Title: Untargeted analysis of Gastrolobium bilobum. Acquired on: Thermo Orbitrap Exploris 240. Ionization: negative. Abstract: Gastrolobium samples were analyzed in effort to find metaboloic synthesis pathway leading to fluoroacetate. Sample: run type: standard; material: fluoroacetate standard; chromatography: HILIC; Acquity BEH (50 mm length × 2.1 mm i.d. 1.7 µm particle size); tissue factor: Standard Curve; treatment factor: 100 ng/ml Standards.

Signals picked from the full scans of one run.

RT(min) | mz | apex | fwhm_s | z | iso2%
3.62 | 430.8622 | 2.5e4 | 1 | - | -
3.62 | 102.9337 | 3.5e4 | 5 | - | -
3.62 | 193.8155 | 2.4e4 | 2 | - | -
3.63 | 129.9364 | 8.0e4 | 7 | - | -
3.63 | 121.0394 | 3.1e4 | 2 | - | -
3.63 | 288.9146 | 2.9e4 | 2 | - | -
3.63 | 203.0739 | 2.4e4 | 5 | - | -
3.63 | 136.8947 | 2.7e4 | 5 | - | -
3.63 | 174.8871 | 2.6e4 | 8 | - | -
3.63 | 148.9702 | 2.4e4 | 1 | - | -
3.64 | 66.0098 | 8.9e4 | 10 | - | -
3.64 | 167.8321 | 2.4e4 | 4 | - | -
3.64 | 147.0187 | 3.5e4 | 6 | - | -
3.64 | 134.0347 | 2.8e4 | 2 | - | -
3.64 | 294.8310 | 2.8e4 | 4 | - | -
3.64 | 252.8837 | 2.6e4 | 5 | - | -
3.64 | 203.0752 | 2.4e4 | 13 | - | -
3.65 | 196.9219 | 2.3e4 | 2 | - | -
3.65 | 305.2157 | 2.8e4 | 5 | - | -
3.65 | 187.0976 | 2.7e4 | 12 | - | -
3.65 | 165.8945 | 2.4e4 | 3 | - | -
3.65 | 180.8997 | 2.4e4 | 4 | - | -
3.65 | 101.9810 | 2.8e4 | 1 | - | -
3.66 | 160.9355 | 2.7e4 | 3 | - | -
3.66 | 288.9143 | 2.4e4 | 2 | - | -
3.66 | 267.8480 | 2.7e4 | 4 | - | -
3.66 | 181.8375 | 4.4e4 | 2 | - | -
3.66 | 195.8554 | 2.4e4 | 4 | - | -
3.67 | 384.1611 | 2.8e4 | 6 | - | -
3.67 | 238.9318 | 2.6e4 | 1 | - | -
3.67 | 82.0285 | 2.6e4 | 5 | - | -
3.67 | 296.8919 | 2.4e4 | 3 | - | -
3.67 | 340.8597 | 3.5e4 | 6 | - | -
3.67 | 112.9993 | 3.2e4 | 4 | - | -
3.67 | 242.1763 | 3.0e4 | 5 | - | -
3.67 | 330.8990 | 2.7e4 | 2 | - | -
3.67 | 236.8303 | 2.5e4 | 1 | - | -
3.68 | 157.0116 | 2.6e4 | 2 | - | -
3.68 | 121.0156 | 2.6e4 | 1 | - | -
3.68 | 317.1119 | 2.5e4 | 3 | - | -
3.68 | 203.0753 | 2.5e4 | 2 | - | -
3.69 | 267.8776 | 3.1e4 | 6 | - | -
3.69 | 282.9407 | 2.7e4 | 1 | - | -
3.69 | 136.8947 | 2.7e4 | 1 | - | -
3.69 | 193.8156 | 2.7e4 | 5 | - | -
3.69 | 343.8354 | 2.6e4 | 2 | - | -
3.69 | 68.9958 | 8.8e4 | 6 | - | -
3.69 | 121.0394 | 3.1e4 | 1 | - | -
3.69 | 410.1619 | 2.7e4 | 8 | - | -
3.69 | 92.0097 | 2.4e4 | 1 | - | -
3.70 | 227.0541 | 4.4e4 | 4 | - | -
3.70 | 112.0153 | 3.3e4 | 2 | - | -
3.70 | 122.0233 | 2.6e4 | 1 | - | -
3.70 | 188.8877 | 3.0e4 | 6 | - | -
3.70 | 288.9146 | 3.0e4 | 2 | - | -
3.70 | 160.9356 | 2.8e4 | 3 | - | -
3.70 | 202.9289 | 2.6e4 | 2 | - | -
3.70 | 184.8898 | 2.5e4 | 1 | - | -
3.70 | 217.8785 | 3.2e4 | 5 | - | -
3.70 | 247.8992 | 2.3e4 | 6 | - | -
3.71 | 205.8398 | 3.1e4 | 4 | - | -
3.71 | 184.8963 | 2.5e4 | 2 | - | -
3.71 | 227.0741 | 2.7e4 | 2 | - | -
3.71 | 269.1312 | 2.7e4 | 1 | - | -
3.71 | 325.8445 | 2.5e4 | 1 | - | -
3.71 | 238.9318 | 2.5e4 | 2 | - | -
3.71 | 275.9059 | 2.6e4 | 2 | - | -
3.72 | 63.9926 | 2.7e4 | 3 | - | -
3.73 | 282.9409 | 2.5e4 | 2 | - | -
3.73 | 245.9842 | 3.1e4 | 9 | - | -
3.73 | 110.9338 | 2.8e4 | 4 | - | -
3.73 | 223.9086 | 2.5e4 | 1 | - | -
3.73 | 250.8875 | 2.5e4 | 1 | - | -
3.73 | 165.8945 | 2.4e4 | 2 | - | -
3.73 | 342.8547 | 3.2e4 | 5 | - | -
3.73 | 96.0203 | 3.2e4 | 3 | - | -
3.74 | 229.9975 | 3.8e4 | 3 | - | -
3.74 | 229.9159 | 2.7e4 | 2 | - | -
3.74 | 175.9812 | 2.7e4 | 4 | - | -
3.74 | 396.1461 | 3.5e4 | 2 | - | -
3.74 | 186.9343 | 2.7e4 | 3 | - | -
3.74 | 200.8589 | 2.6e4 | 6 | - | -
3.75 | 297.8693 | 3.3e4 | 2 | - | -
3.75 | 121.0394 | 2.7e4 | 1 | - | -
3.75 | 157.8718 | 2.6e4 | 4 | - | -
3.75 | 80.0016 | 4.7e4 | 1 | - | -
3.75 | 147.0186 | 3.3e4 | 3 | - | -
3.75 | 130.9396 | 3.1e4 | 6 | - | -
3.75 | 114.9341 | 2.6e4 | 2 | - | -
3.75 | 102.9337 | 4.0e4 | 6 | - | -
3.75 | 249.9423 | 2.7e4 | 2 | - | -
3.76 | 188.8877 | 2.8e4 | 1 | - | -
3.76 | 142.9290 | 9.2e4 | 7 | - | -
3.76 | 68.9958 | 7.3e4 | 4 | - | -
3.76 | 284.8387 | 2.7e4 | 1 | - | -
3.76 | 305.2156 | 2.4e4 | 3 | - | -
3.77 | 165.9089 | 2.4e4 | 2 | - | -
3.77 | 299.9299 | 2.5e4 | 2 | - | -
3.77 | 267.8481 | 2.6e4 | 3 | - | -
3.78 | 412.8523 | 2.9e4 | 4 | - | -
